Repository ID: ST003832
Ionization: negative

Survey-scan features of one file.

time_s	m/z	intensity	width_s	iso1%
518	96.970	8.6e6	16	-
518	98.967	3.6e6	21	-
518	145.060	3.5e6	10	-
518	75.009	2.3e6	6	-
518	208.986	2.3e6	44	-
518	117.019	2.1e6	16	-
518	118.051	6.5e5	10	-
519	179.020	6.2e5	32	-
520	71.014	1.9e6	6	-
520	226.013	1.2e6	42	-
522	145.021	2.7e6	15	-
523	129.020	6.6e6	9	-
523	210.983	6.8e5	44	-
523	163.074	5.5e5	21	-
525	201.052	1.2e6	13	-
525	292.073	5.8e5	13	14
526	136.034	4.2e6	6	-
526	130.051	1.1e6	13	-
528	318.097	5.7e5	10	11
528	171.007	5.5e5	13	-
529	145.062	5.0e5	18	-
531	195.051	3.1e6	15	7
531	353.054	1.9e6	26	-
532	309.064	7.0e6	16	10
532	308.068	1.7e6	16	-
532	439.149	6.5e5	11	-
532	165.041	1.5e7	16	5
532	339.075	2.0e6	13	-
532	145.009	8.8e5	9	-
537	96.970	2.5e6	13	-
537	383.065	6.7e5	16	-
540	365.054	8.9e5	16	15
541	383.048	9.1e5	10	12
541	401.058	8.9e5	12	11
541	265.057	7.6e5	16	9
542	226.997	1.3e7	18	6
546	129.020	7.2e6	22	6
546	319.049	4.3e6	5	12
546	349.059	2.0e6	11	-
546	318.052	1.2e6	5	-
546	339.058	5.0e5	6	12
547	146.059	1.8e7	10	6
547	128.049	1.2e6	13	-
547	348.063	6.3e5	6	-
547	662.105	5.6e5	11	30
549	87.009	7.3e6	7	-
549	375.038	3.9e6	9	12
549	393.049	2.3e6	9	16
549	368.056	1.6e6	11	22
549	374.043	1.3e6	24	-
549	365.037	1.1e6	13	21
549	361.023	7.4e5	6	8
549	245.031	6.3e5	11	-
549	201.021	5.8e5	6	-
549	102.020	5.6e5	31	-
550	86.001	1.0e6	6	-
550	839.143	5.1e5	7	-
551	175.017	1.2e7	6	-
551	189.004	1.2e6	15	-
553	350.050	6.4e5	8	-
554	175.030	8.4e7	6	-
554	175.018	2.9e7	12	-
554	351.073	3.0e6	4	-
554	351.042	2.9e6	4	-
554	359.059	1.1e6	4	-
556	129.019	5.8e6	22	-
556	175.967	1.1e6	22	-
557	87.009	1.5e7	7	3
557	112.988	1.0e6	50	-
557	131.046	8.7e5	7	-
557	75.009	6.4e5	19	-
559	175.085	1.4e7	7	8
559	174.017	6.5e6	32	-
559	175.011	5.1e6	6	-
559	174.959	3.2e6	15	-
559	178.033	3.1e6	26	-
559	73.029	8.6e5	22	-
560	175.019	2.3e7	12	8
560	175.038	4.9e6	4	-
560	421.097	9.0e5	10	-
562	157.014	6.7e5	19	-
563	175.025	3.2e9	22	7
563	115.004	6.2e7	26	4
563	85.030	1.9e6	36	-
564	362.037	8.5e6	20	-
565	113.024	4.4e6	25	-
565	549.058	7.7e5	16	-
565	136.033	7.1e5	13	-
565	354.065	5.3e5	20	-
566	186.005	2.2e7	20	9
566	175.087	1.4e7	16	-
566	114.020	3.9e6	23	-
566	175.050	3.1e6	17	-
566	99.009	2.6e6	70	-
566	86.001	2.2e6	16	-
566	375.003	2.2e6	24	-
566	359.059	1.3e6	4	-
566	131.035	1.1e6	32	-
566	389.013	7.8e5	23	9
566	88.012	5.9e5	7	-
567	393.013	1.5e6	16	9
567	348.063	6.7e5	13	-
567	351.058	1.5e8	23	15
567	174.963	1.4e7	19	-
567	373.039	6.3e6	26	-
567	360.047	4.5e6	34	25
567	253.002	2.0e6	19	-
567	363.040	1.6e6	13	-
567	234.992	6.6e5	17	-
567	437.021	6.5e5	10	36
569	175.038	5.2e6	7	-
569	71.014	2.5e6	4	-
569	455.085	7.8e5	11	12
570	535.075	5.8e5	25	45
570	557.057	5.2e5	4	-
572	359.043	3.3e7	32	-
572	358.047	8.9e6	32	-
572	127.004	7.2e6	26	-
572	349.059	2.4e6	13	-
572	111.009	2.3e6	112	-
572	347.044	8.2e5	22	-
572	83.014	7.1e5	42	-
573	308.073	5.4e5	13	-
575	351.042	2.0e6	4	-
575	105.019	2.0e6	62	-
575	359.027	7.9e5	4	-
575	394.068	5.2e5	46	-
576	351.073	1.5e6	4	-
576	175.051	7.6e5	6	-
576	74.025	5.7e5	15	-
578	306.077	1.2e7	13	10
578	129.019	6.6e6	4	-
578	128.035	3.6e6	7	-
578	174.961	3.3e6	4	-
578	395.065	2.0e6	47	17
579	112.988	7.5e5	7	-
579	214.049	5.0e5	12	-
581	534.123	3.3e6	13	27
581	161.009	1.0e6	56	-
581	89.025	1.0e6	50	-
581	358.092	6.7e5	12	10
581	337.042	5.3e5	18	-
582	367.053	1.6e7	47	16
582	129.020	7.7e6	19	-
582	96.970	3.4e6	7	-
582	319.049	1.5e6	22	-
582	305.052	7.0e5	25	-
582	201.022	5.6e5	32	-
584	146.046	8.8e7	13	6
584	128.035	9.8e6	7	-
584	147.030	7.7e6	16	-
584	244.060	2.6e6	15	-
584	152.060	1.1e6	12	-
584	893.228	6.9e5	15	36
584	329.113	6.7e5	9	17
584	168.044	6.2e5	16	-
585	102.056	1.2e6	10	-
586	96.970	3.5e6	6	-
586	182.059	3.3e6	15	5
586	175.089	9.0e5	10	-
586	112.988	5.8e5	49	-
586	146.041	5.7e5	10	-
589	175.033	1.6e6	13	-
589	192.023	1.5e6	64	22
589	323.063	5.7e5	28	-
591	350.074	7.1e5	11	-
591	174.041	1.4e7	13	5
591	94.981	2.5e6	25	-
592	392.053	6.1e5	48	-
592	130.051	6.3e5	13	-
594	361.023	9.2e5	41	-
595	393.049	2.3e6	53	-
595	132.030	5.9e6	13	4
595	175.033	1.2e6	15	-
595	137.041	1.0e6	12	-
597	75.009	1.3e6	10	-
598	94.981	2.6e6	6	-
601	375.038	3.2e6	39	14
601	171.007	2.3e6	13	3
601	277.057	1.8e6	18	13
601	105.019	1.6e6	12	-
601	347.039	1.1e6	9	12
603	75.009	2.2e6	9	2
603	391.033	2.1e6	68	13
603	175.018	1.0e6	12	-
603	174.965	6.0e5	9	-
603	390.037	5.9e5	55	-
604	385.063	8.0e6	59	-
604	87.009	2.5e6	4	-
606	386.067	1.2e6	56	-
607	164.057	9.7e5	19	-
607	428.017	9.3e5	16	12
607	377.054	6.1e5	22	17
610	94.981	2.7e6	12	-
610	426.023	1.8e6	16	-
613	279.053	1.1e6	4	-
613	175.033	6.1e5	9	-
613	175.031	5.8e5	4	-
613	335.044	5.7e5	12	9
616	147.030	1.4e7	36	-
616	607.074	3.0e6	12	52
616	606.076	2.5e6	13	-
616	339.058	6.0e5	15	-
618	117.019	3.2e6	16	4
618	87.009	3.0e6	7	4
618	425.039	1.2e6	21	16
618	407.028	7.8e5	30	17
620	408.048	5.5e5	18	-
621	209.031	7.8e6	61	7
621	409.044	2.4e6	17	15
621	427.055	2.2e6	15	14
621	148.034	8.4e5	31	-
621	426.058	5.6e5	16	-
622	191.020	2.0e7	64	-
622	129.020	9.3e6	36	-
622	99.009	1.6e6	33	-
622	401.058	1.3e6	17	-
622	383.048	9.4e5	20	-
624	419.069	1.0e6	16	15
625	353.054	6.8e5	3	15
625	319.049	6.1e5	3	-
625	247.031	5.9e5	12	-
627	101.025	1.6e6	107	-
631	145.015	1.7e6	28	-
634	163.025	1.9e6	18	-
642	176.029	2.8e6	18	-
642	351.058	9.1e5	9	12
645	179.056	1.3e7	9	-
648	180.060	8.5e5	15	16
648	161.046	6.6e5	17	-
649	317.033	1.9e6	11	12
649	361.023	1.6e6	14	12
649	309.047	8.6e5	12	13
651	115.004	3.3e6	9	4
651	94.981	3.0e6	50	-
652	133.014	3.8e7	14	5
652	105.019	4.8e6	17	3
652	177.004	1.2e6	15	6
652	319.012	1.2e6	9	11
652	99.009	7.4e5	9	-
652	275.022	7.1e5	9	8
655	363.002	5.6e5	12	-
655	136.033	7.8e5	18	-
657	380.065	5.5e5	23	-
658	425.039	5.3e5	8	14
658	393.013	3.1e6	11	13
658	349.023	1.6e6	12	-
658	99.009	6.9e5	6	-
660	392.017	7.3e5	12	-
661	135.030	1.2e8	6	-
661	264.473	7.7e5	15	21
663	505.989	1.0e7	18	13
663	527.958	2.0e6	13	26
663	426.022	7.6e5	14	-
663	263.476	1.4e6	16	24
664	99.009	5.5e5	6	-
664	87.009	5.4e5	7	-
666	508.986	5.2e5	18	-
666	737.981	5.7e5	18	-
667	135.030	2.9e8	6	-
667	117.019	1.5e6	9	-
667	457.997	7.1e5	22	-
669	207.015	7.9e7	19	7
669	137.034	3.3e6	12	6
669	75.009	2.2e6	18	-
670	456.994	3.7e6	19	-
670	438.983	2.0e6	13	16
670	647.007	1.7e6	12	28
670	534.970	1.2e6	13	22
670	422.993	9.5e5	28	8
670	135.035	1.8e6	16	-
670	89.025	1.2e6	65	-
670	735.983	8.9e5	18	-
670	423.000	6.9e5	26	-
672	415.038	5.1e6	18	14
672	566.047	2.0e6	14	20
672	565.050	1.5e6	12	-
672	87.009	5.1e5	13	-
673	423.023	1.4e8	27	14
673	307.048	5.5e5	27	-
673	422.027	3.4e7	27	-
673	135.025	2.2e6	18	-
673	135.036	1.8e6	13	-
673	135.072	1.5e6	15	-
673	279.053	6.2e5	42	16
675	117.019	1.7e6	15	-
675	134.989	1.4e6	12	-
675	332.063	1.2e6	13	14
675	135.037	7.8e5	7	-
678	99.009	9.3e5	9	-
678	112.988	5.3e5	15	-
679	437.019	1.7e6	45	-
679	137.034	2.1e6	15	-
679	135.073	6.7e5	6	-
680	379.033	1.6e6	26	-
680	363.038	7.7e5	21	-
684	135.035	9.7e5	9	-
685	132.030	9.9e5	15	-
685	176.033	6.5e5	12	-
690	117.019	9.0e5	38	-
690	134.989	7.4e5	13	-
690	118.999	5.7e5	6	-
690	99.009	5.7e5	6	-
693	303.084	9.6e5	12	-
697	335.007	1.3e6	12	9
697	351.039	1.2e6	48	-
697	228.997	6.2e5	49	-
697	99.009	6.1e5	5	-
700	94.981	2.5e6	73	-
700	118.999	2.2e6	14	-
711	129.020	1.0e6	18	-
712	425.039	1.6e6	11	14
712	88.988	3.4e6	6	-
714	136.034	1.2e6	6	-
715	165.041	4.4e6	20	5
715	209.031	2.9e6	20	6
718	611.149	4.4e6	14	25
718	617.156	9.7e5	14	20
719	305.069	1.1e6	14	26
719	313.005	8.7e5	26	-
720	88.988	1.8e7	11	2
722	220.940	1.7e6	11	3
722	210.973	7.6e5	15	-
726	288.950	6.8e5	14	-
726	88.988	1.2e7	6	-
729	96.960	6.2e5	6	-
730	483.959	2.9e6	17	11
730	482.962	1.6e6	17	-
731	391.033	5.1e5	15	-
732	129.020	9.2e5	15	-
746	191.020	2.5e7	22	7
746	111.009	1.7e6	26	5
746	129.020	1.2e6	12	-
755	99.009	5.8e5	133	-
755	87.009	5.3e5	149	-
760	247.010	7.9e5	14	10
768	173.010	2.2e6	34	6
768	129.020	1.5e6	50	5
779	304.062	7.0e5	12	10
787	116.983	1.2e6	23	-
790	94.981	2.1e6	17	-
797	94.981	2.0e6	5	-
802	94.981	1.8e6	5	-
804	189.005	2.1e6	16	7
825	145.015	5.2e5	42	-
830	127.004	1.4e6	20	5
832	94.981	2.0e6	11	-
833	170.994	5.3e5	20	7
836	302.053	4.3e6	12	12
836	240.052	5.6e5	12	11
837	342.045	8.2e5	15	12
838	320.063	1.1e7	12	13
848	173.105	2.6e6	24	6
848	129.020	1.0e6	51	-
848	99.009	5.0e5	37	-
850	183.113	1.1e6	23	-
853	94.981	2.0e6	12	-
865	129.020	9.1e5	11	-
872	94.981	1.9e6	8	-
878	129.020	8.2e5	12	-
879	94.981	1.9e6	8	-
887	94.981	1.9e6	6	-
889	129.020	6.8e5	22	-
899	254.982	5.3e5	16	6
901	94.981	1.9e6	11	-
906	172.958	8.9e5	228	-
913	129.020	7.1e5	14	-
923	129.020	6.2e5	8	-
938	94.981	1.8e6	9	-
943	94.981	1.8e6	9	-
955	94.981	1.8e6	11	-
955	129.020	6.1e5	37	-
965	94.981	1.8e6	8	-
976	94.981	1.8e6	17	-
988	94.981	1.6e6	5	-
993	94.981	1.7e6	12	-
1007	135.030	5.5e5	17	-
1011	94.981	1.7e6	5	-
1018	94.981	1.7e6	6	-
1019	129.020	5.3e5	16	-
1021	135.030	6.2e5	16	-
1032	94.981	1.8e6	19	-
1032	272.884	6.3e5	103	-
1041	135.030	5.4e5	87	-
1056	194.906	2.4e6	118	-
1069	94.981	1.7e6	14	-
1081	94.981	1.5e6	5	-
1087	162.961	8.1e5	8	-
1091	116.929	2.0e6	95	-
1094	100.986	5.8e6	6	-
1095	162.960	1.3e7	5	-
1098	80.012	1.8e6	7	-
1100	94.981	2.2e6	20	-
1104	80.012	2.8e6	6	-
1104	184.968	1.3e6	41	-
1104	187.956	6.1e5	32	-
1108	166.958	1.7e7	41	-
1108	145.984	3.4e6	19	-
1108	144.976	2.6e6	31	-
1108	94.981	2.2e6	26	-
